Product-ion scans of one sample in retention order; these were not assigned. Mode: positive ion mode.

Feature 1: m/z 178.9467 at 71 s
45.9880/8%, 101.0038/100%, 101.0834/7%, 102.0059/12%, 103.0003/8%, 107.9989/7%, 110.0062/6%, 116.0060/8%, 137.0012/7%, 137.9999/11%, 138.9979/7%, 140.0061/8%, 146.0231/7%, 162.9684/12%

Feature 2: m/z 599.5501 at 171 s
127.0368/11%, 140.1427/14%, 263.1298/13%, 291.1392/11%, 297.1023/12%, 299.1607/12%, 311.0954/12%, 440.1349/11%, 460.4084/29%, 461.4097/23%, 464.1284/13%, 486.4359/16%, 535.2364/12%, 599.5450/100%

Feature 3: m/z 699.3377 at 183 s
144.8133/9%, 219.1048/9%, 257.1378/9%, 308.1642/11%, 361.1599/100%, 362.1657/44%, 363.1741/11%, 391.1519/13%, 419.1669/9%, 532.2845/9%, 621.2531/9%, 622.3052/9%, 697.3947/12%, 699.3331/11%

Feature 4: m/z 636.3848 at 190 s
97.0676/10%, 196.1661/12%, 210.1477/24%, 214.1239/11%, 223.0423/10%, 241.0707/44%, 242.0680/10%, 259.1913/10%, 301.1405/11%, 334.1359/11%, 368.1628/16%, 378.2473/14%, 446.7284/10%, 636.3834/100%

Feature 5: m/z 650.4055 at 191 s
141.0162/17%, 156.1365/16%, 210.1461/23%, 211.1502/16%, 241.0678/55%, 259.0765/15%, 353.2076/45%, 355.2521/16%, 368.1666/47%, 386.1744/19%, 495.2669/13%, 496.2769/17%, 647.4453/16%, 650.3977/100%

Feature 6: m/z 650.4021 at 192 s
156.1372/13%, 210.1503/17%, 231.1854/5%, 241.0687/52%, 242.0722/7%, 243.0835/5%, 259.0790/9%, 353.2108/21%, 365.1576/6%, 368.1657/50%, 372.1494/8%, 386.1831/12%, 495.2622/13%, 650.3979/100%

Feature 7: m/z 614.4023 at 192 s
100.1116/13%, 101.0242/4%, 142.1233/9%, 143.1251/5%, 156.1411/9%, 173.0782/5%, 201.0747/4%, 211.0583/4%, 314.1609/20%, 315.1662/6%, 328.1757/100%, 329.1782/13%, 470.2509/6%, 588.0750/5%

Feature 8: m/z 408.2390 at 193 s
100.1124/13%, 105.0309/9%, 131.0661/8%, 135.0468/8%, 162.0569/10%, 171.1164/8%, 239.0499/10%, 255.1476/10%, 277.0548/9%, 277.1609/8%, 324.1274/9%, 328.0917/9%, 371.1856/9%, 408.2380/100%

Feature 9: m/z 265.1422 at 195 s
122.0619/11%, 133.0973/10%, 137.9489/9%, 155.9761/10%, 161.1386/10%, 175.1116/10%, 179.0988/10%, 205.0655/10%, 228.1544/10%, 237.0939/10%, 263.1231/24%, 263.1580/10%, 263.1834/10%, 265.1412/100%

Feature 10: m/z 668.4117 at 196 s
159.0272/3%, 210.1485/12%, 211.1512/3%, 241.0671/9%, 259.0793/14%, 368.1670/7%, 369.1704/3%, 386.1772/12%, 387.1796/2%, 495.2636/5%, 513.2823/4%, 666.3416/8%, 666.3859/7%, 668.4102/100%

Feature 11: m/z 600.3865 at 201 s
100.1114/7%, 146.1200/7%, 156.1384/55%, 157.1406/13%, 168.1368/7%, 183.1619/8%, 200.1677/8%, 210.1475/9%, 272.1519/9%, 300.1427/28%, 301.1474/12%, 301.2484/100%, 302.2516/27%, 312.1798/7%

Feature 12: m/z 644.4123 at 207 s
100.1116/20%, 156.1376/14%, 157.1386/10%, 185.0900/8%, 217.0717/11%, 241.0648/9%, 301.2458/21%, 326.1318/13%, 328.1736/8%, 342.1885/28%, 343.1505/7%, 344.1696/100%, 345.1744/24%, 356.1864/7%

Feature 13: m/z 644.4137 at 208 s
100.1125/16%, 156.1393/7%, 210.1515/6%, 232.1212/6%, 241.0659/11%, 271.1757/9%, 301.2433/12%, 328.1746/7%, 342.1862/34%, 343.1944/8%, 344.1703/100%, 345.1714/25%, 520.8325/7%, 572.6119/6%

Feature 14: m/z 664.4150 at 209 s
182.1559/33%, 210.1483/48%, 241.0654/45%, 255.0852/30%, 259.0788/98%, 346.1792/24%, 368.1690/43%, 369.1736/23%, 377.2435/26%, 382.1859/29%, 386.1798/77%, 495.2657/25%, 513.2847/45%, 664.4133/100%

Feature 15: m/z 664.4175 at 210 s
156.1360/24%, 210.1462/65%, 224.1645/25%, 232.1345/24%, 241.0688/26%, 243.9176/18%, 255.0859/23%, 259.0793/100%, 329.1708/25%, 368.1747/39%, 382.1846/66%, 386.1766/47%, 495.2709/33%, 664.4125/86%

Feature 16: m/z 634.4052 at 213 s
100.1127/13%, 210.1481/13%, 223.0540/19%, 225.0725/30%, 241.0695/39%, 329.1711/19%, 330.1823/21%, 352.1695/20%, 353.1763/13%, 354.1489/22%, 355.1697/13%, 365.2006/11%, 632.3849/29%, 634.4009/100%

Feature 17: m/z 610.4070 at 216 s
100.1102/6%, 155.0699/27%, 156.0729/6%, 156.1380/29%, 183.0667/7%, 210.1542/6%, 282.1690/15%, 301.2488/9%, 302.2520/7%, 310.1652/100%, 311.1678/15%, 312.1773/16%, 326.1578/11%, 328.1760/9%

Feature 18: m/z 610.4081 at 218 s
100.1117/4%, 155.0703/19%, 156.1370/13%, 183.0630/8%, 282.1688/7%, 283.1743/5%, 301.2479/14%, 310.1640/100%, 311.1672/18%, 312.1770/10%, 326.1578/3%, 328.1714/5%

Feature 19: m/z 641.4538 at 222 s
64.0337/7%, 100.1227/8%, 114.0576/17%, 210.1501/22%, 214.1062/20%, 311.1907/10%, 312.1781/7%, 339.1925/31%, 340.1951/12%, 341.2066/100%, 342.2005/12%, 344.1687/16%, 357.0540/7%, 639.3935/8%

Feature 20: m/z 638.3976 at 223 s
100.1115/15%, 114.0560/17%, 211.1461/20%, 214.1119/15%, 225.0728/18%, 232.1297/15%, 233.1383/11%, 241.0674/21%, 339.1913/49%, 340.2007/13%, 341.2084/100%, 635.4025/39%, 636.3866/42%, 638.3954/12%

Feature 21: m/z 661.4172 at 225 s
152.0319/9%, 210.1504/8%, 232.1290/7%, 252.0842/38%, 254.1000/9%, 256.0762/6%, 291.1903/5%, 325.1199/5%, 330.1518/7%, 379.1854/16%, 380.1888/5%, 381.1992/13%, 506.2878/12%, 661.4138/100%

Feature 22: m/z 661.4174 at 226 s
152.0292/6%, 182.1531/10%, 252.0837/52%, 253.0858/13%, 340.2017/7%, 355.2632/7%, 377.2408/9%, 379.1808/29%, 380.1888/11%, 401.2256/7%, 437.1918/7%, 506.2808/13%, 507.2873/8%, 661.4146/100%

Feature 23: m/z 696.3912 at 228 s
202.0549/5%, 210.1490/7%, 262.1366/5%, 283.0996/4%, 389.2216/4%, 437.1941/100%, 438.1971/36%, 439.1956/10%, 439.2588/5%, 455.2232/6%, 632.3807/9%, 634.3946/7%, 694.4197/8%, 696.3839/13%

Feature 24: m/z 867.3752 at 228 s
309.1328/3%, 315.1527/4%, 433.1648/3%, 437.1131/3%, 437.1922/4%, 438.1926/4%, 453.1668/100%, 454.1687/23%, 455.1661/16%, 456.1707/4%

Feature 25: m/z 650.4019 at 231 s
182.1536/6%, 210.1490/26%, 232.1324/6%, 239.0529/7%, 241.0684/55%, 242.0698/8%, 262.1391/6%, 362.1905/6%, 368.1667/33%, 369.1697/6%, 437.1923/9%, 495.2651/11%, 648.3821/21%, 650.3970/100%

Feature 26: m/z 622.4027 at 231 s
100.1122/11%, 156.1392/29%, 210.1454/18%, 213.0721/44%, 225.0740/12%, 301.2505/55%, 326.1599/100%, 327.1606/10%, 340.1756/15%, 341.1744/9%, 437.1887/13%, 619.3688/11%, 620.3860/19%, 622.4040/49%

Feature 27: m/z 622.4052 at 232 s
100.1119/8%, 156.1385/19%, 210.1518/8%, 213.0757/27%, 223.0629/8%, 225.0715/14%, 232.1284/8%, 301.2481/46%, 326.1597/100%, 327.1645/18%, 340.1700/18%, 619.3678/8%, 620.3884/20%, 622.4055/34%

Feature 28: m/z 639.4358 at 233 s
112.0393/36%, 155.0673/9%, 156.1382/6%, 210.1486/15%, 212.0916/14%, 225.0756/7%, 339.1919/100%, 340.1936/25%, 342.1886/7%, 434.1795/7%, 437.1935/14%, 438.1987/7%, 636.3932/9%, 637.3864/9%

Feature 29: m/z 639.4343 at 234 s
100.1168/8%, 112.0387/19%, 184.0948/13%, 210.1506/12%, 212.0947/11%, 241.0706/10%, 301.2488/17%, 302.2567/10%, 339.1909/100%, 340.1956/31%, 434.1800/10%, 435.1835/8%, 437.1947/13%, 636.3780/25%

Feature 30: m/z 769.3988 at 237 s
107.9677/12%, 157.0113/8%, 194.0774/11%, 253.0656/11%, 294.9415/10%, 355.1913/10%, 412.1591/10%, 419.2446/9%, 421.1331/11%, 437.1921/100%, 438.1996/33%, 466.2319/9%, 537.3566/9%, 728.4855/9%

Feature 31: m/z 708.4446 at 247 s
210.1470/19%, 211.1604/13%, 232.1292/15%, 262.1404/24%, 299.1049/18%, 362.1942/39%, 437.1884/22%, 454.2423/12%, 489.2953/25%, 497.4879/12%, 616.3909/20%, 647.4033/13%, 691.3810/21%, 708.4392/100%

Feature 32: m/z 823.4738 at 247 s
156.1348/7%, 161.0927/8%, 245.1531/7%, 352.9288/6%, 362.7021/7%, 409.2648/20%, 410.2767/10%, 437.1923/100%, 437.3130/7%, 438.1996/28%, 475.1011/7%, 495.2841/7%, 632.3737/7%, 730.7170/6%

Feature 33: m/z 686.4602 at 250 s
90.8923/9%, 100.1110/9%, 210.1499/100%, 211.1532/21%, 293.9689/8%, 313.1765/10%, 314.1829/12%, 355.8820/8%, 359.1824/43%, 360.1830/8%, 385.2621/10%, 386.2239/8%, 594.4092/15%, 684.3953/17%

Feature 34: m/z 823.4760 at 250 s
173.0824/7%, 210.1544/12%, 295.2089/7%, 313.1250/6%, 325.6843/7%, 327.1190/7%, 409.2688/16%, 410.2595/11%, 437.1947/100%, 438.1989/28%, 439.1945/7%, 443.2570/7%, 522.2816/8%, 632.4014/7%

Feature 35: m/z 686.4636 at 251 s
100.1118/17%, 182.1567/12%, 210.1494/100%, 211.1537/26%, 313.1762/17%, 341.1718/9%, 359.1826/66%, 360.1862/24%, 385.2672/16%, 390.1679/11%, 402.1522/8%, 478.3306/9%, 594.4102/18%, 684.3826/11%

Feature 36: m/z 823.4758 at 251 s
169.2029/7%, 210.1555/8%, 409.2621/23%, 410.2665/8%, 431.2209/10%, 437.1927/100%, 438.1974/25%, 439.1878/8%, 464.2496/8%, 469.2633/9%, 479.5851/7%, 526.2736/7%, 633.4038/8%, 687.9816/8%

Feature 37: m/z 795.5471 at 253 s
195.8067/9%, 237.7682/6%, 248.0883/7%, 309.2137/15%, 310.2190/7%, 409.2686/100%, 410.2718/40%, 437.1970/7%, 480.8672/7%, 560.3109/7%, 631.1603/7%, 691.3898/7%, 698.8358/7%, 707.5494/10%

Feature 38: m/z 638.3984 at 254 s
156.1404/19%, 210.1473/24%, 225.0745/28%, 226.0775/30%, 232.1295/12%, 241.0696/38%, 339.1918/17%, 340.1754/12%, 353.1737/23%, 368.1669/32%, 634.4029/20%, 635.4045/100%, 636.3881/86%, 638.3948/20%

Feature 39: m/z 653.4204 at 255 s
168.0953/18%, 210.1526/36%, 211.1503/16%, 223.0585/15%, 241.0686/48%, 243.0855/25%, 352.1728/24%, 368.1670/40%, 369.1669/18%, 477.2495/15%, 649.3851/16%, 650.3964/100%, 651.3996/58%, 653.4122/26%

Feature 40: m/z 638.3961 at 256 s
210.1497/52%, 211.1529/18%, 225.0744/24%, 232.1297/13%, 241.0705/66%, 339.1892/42%, 341.1804/13%, 352.1737/18%, 353.1734/20%, 368.1700/29%, 634.4006/29%, 635.4042/71%, 636.3859/100%, 638.3930/29%

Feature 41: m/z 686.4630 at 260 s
85.9056/8%, 100.1127/9%, 159.0666/8%, 166.0897/8%, 178.1275/8%, 188.0888/8%, 191.9103/8%, 210.1488/100%, 211.1542/11%, 235.0628/7%, 463.4604/7%, 477.3164/7%, 484.2552/7%, 594.4069/16%

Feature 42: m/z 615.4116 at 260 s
100.1104/9%, 155.0658/15%, 156.1390/26%, 157.0862/12%, 196.1307/9%, 210.1482/70%, 211.1523/26%, 223.0611/20%, 301.2490/18%, 311.1688/12%, 312.1800/100%, 313.1813/31%, 316.1753/26%, 336.1382/20%

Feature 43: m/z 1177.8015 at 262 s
368.1607/3%, 550.3826/49%, 551.3838/19%, 552.3806/3%, 648.3817/6%, 649.3960/3%, 650.3977/100%, 651.4017/41%, 652.4005/13%

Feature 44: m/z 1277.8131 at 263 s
648.3845/10%, 649.3881/4%, 650.3989/100%, 651.4022/38%, 652.4039/11%

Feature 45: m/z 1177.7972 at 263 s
395.2466/3%, 495.2698/5%, 550.3821/49%, 551.3842/21%, 552.3880/5%, 648.3867/4%, 650.3994/100%, 651.4014/41%, 652.4015/12%

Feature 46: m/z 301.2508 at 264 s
101.0170/11%, 156.1381/100%, 157.1408/9%, 172.1044/9%, 209.1353/9%, 241.1994/9%, 251.9245/9%, 283.6864/10%, 284.1828/9%, 292.6871/10%, 296.1671/10%, 299.1717/9%, 299.2061/10%, 301.2519/21%

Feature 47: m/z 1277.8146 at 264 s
648.3919/5%, 650.3991/100%, 651.4009/36%, 652.4002/11%

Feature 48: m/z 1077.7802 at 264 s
196.0909/5%, 395.2518/7%, 550.3822/100%, 551.3848/44%, 552.3876/13%

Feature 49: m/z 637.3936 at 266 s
210.1497/20%, 211.1519/4%, 225.0726/45%, 226.0788/5%, 232.1272/6%, 241.0690/8%, 352.1706/25%, 353.1789/7%, 368.1684/10%, 479.2806/6%, 633.3820/8%, 634.4039/100%, 635.4065/46%, 637.4007/5%

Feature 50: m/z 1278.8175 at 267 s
158.9626/8%, 463.2499/8%, 550.4133/7%, 567.3420/7%, 632.3730/7%, 633.3762/6%, 650.4003/100%, 651.4003/43%, 652.4055/11%, 653.0720/7%, 653.3910/12%, 828.2279/7%, 977.0662/7%, 1008.4960/9%

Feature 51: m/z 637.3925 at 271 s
210.1490/17%, 211.1543/5%, 223.0580/8%, 225.0732/48%, 226.0794/10%, 232.1310/4%, 241.0694/4%, 339.1875/5%, 352.1742/19%, 353.1741/7%, 479.2734/11%, 634.4061/100%, 635.4088/43%, 637.3887/10%

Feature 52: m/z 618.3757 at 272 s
156.1425/7%, 210.1510/8%, 211.1527/5%, 223.0569/26%, 313.1797/6%, 316.1786/5%, 328.1749/5%, 336.1414/15%, 337.1432/4%, 350.1572/9%, 365.1934/4%, 463.2417/6%, 616.3611/5%, 618.3726/100%

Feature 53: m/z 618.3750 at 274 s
210.1457/11%, 211.0557/6%, 223.0571/16%, 224.0632/4%, 313.1831/4%, 316.1785/4%, 328.1851/5%, 336.1408/17%, 337.1466/8%, 337.1879/5%, 350.1550/7%, 463.2408/7%, 478.2563/5%, 618.3726/100%

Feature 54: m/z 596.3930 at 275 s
142.1218/12%, 155.0717/14%, 156.1372/40%, 157.1392/7%, 210.1487/42%, 282.1701/9%, 287.2321/14%, 296.1494/39%, 298.1663/7%, 301.2485/17%, 310.1651/100%, 311.1678/24%, 312.1800/9%, 423.2464/9%

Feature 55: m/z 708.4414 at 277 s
180.0640/8%, 210.1449/16%, 211.1491/9%, 262.1422/15%, 362.1914/21%, 413.1949/8%, 429.9446/8%, 454.2377/9%, 489.2913/11%, 566.3470/10%, 581.3357/13%, 584.3712/10%, 632.3967/10%, 708.4396/100%

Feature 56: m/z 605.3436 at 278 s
155.0699/16%, 156.1349/12%, 183.0633/17%, 196.1340/14%, 197.1386/13%, 204.1399/10%, 210.1489/61%, 310.1644/100%, 351.1405/13%, 365.1570/26%, 366.1542/11%, 442.7995/12%, 466.2756/10%, 605.3403/71%

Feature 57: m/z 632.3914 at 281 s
156.1368/3%, 210.1492/29%, 211.1515/11%, 223.0572/17%, 225.0739/23%, 232.1308/3%, 328.1770/3%, 329.1789/4%, 350.1560/11%, 352.1725/15%, 353.1727/2%, 477.2552/4%, 479.2693/5%, 632.3888/100%

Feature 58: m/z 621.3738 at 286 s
155.0678/10%, 196.1318/14%, 210.1475/50%, 211.1498/9%, 223.0578/54%, 224.0611/10%, 326.1593/11%, 336.1424/14%, 350.1571/10%, 365.1580/21%, 366.1602/15%, 463.2332/8%, 618.3697/93%, 619.3636/100%

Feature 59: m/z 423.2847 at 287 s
121.0565/2%, 122.0923/4%, 159.0379/2%, 168.1056/2%, 198.1023/2%, 224.1221/3%, 309.2047/2%, 311.1340/3%, 323.2284/19%, 324.2276/4%, 347.1462/2%, 362.1297/2%, 418.9426/2%, 423.2826/100%

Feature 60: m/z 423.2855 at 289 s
223.1039/2%, 224.9125/2%, 250.1423/2%, 264.1586/2%, 269.2127/2%, 300.7016/2%, 309.2020/4%, 310.2013/4%, 323.2288/14%, 324.2325/3%, 325.1845/2%, 341.1964/2%, 393.0318/2%, 423.2828/100%

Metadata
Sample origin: Cyanobacteria
Mass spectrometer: maXis
Study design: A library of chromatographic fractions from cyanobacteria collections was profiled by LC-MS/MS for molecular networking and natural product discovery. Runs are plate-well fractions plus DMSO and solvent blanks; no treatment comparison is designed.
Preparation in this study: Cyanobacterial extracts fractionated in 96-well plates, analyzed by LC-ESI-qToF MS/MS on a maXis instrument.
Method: LC-ESI-qToF MS/MS, maXis
Dataset: Cyanobacteria
Repository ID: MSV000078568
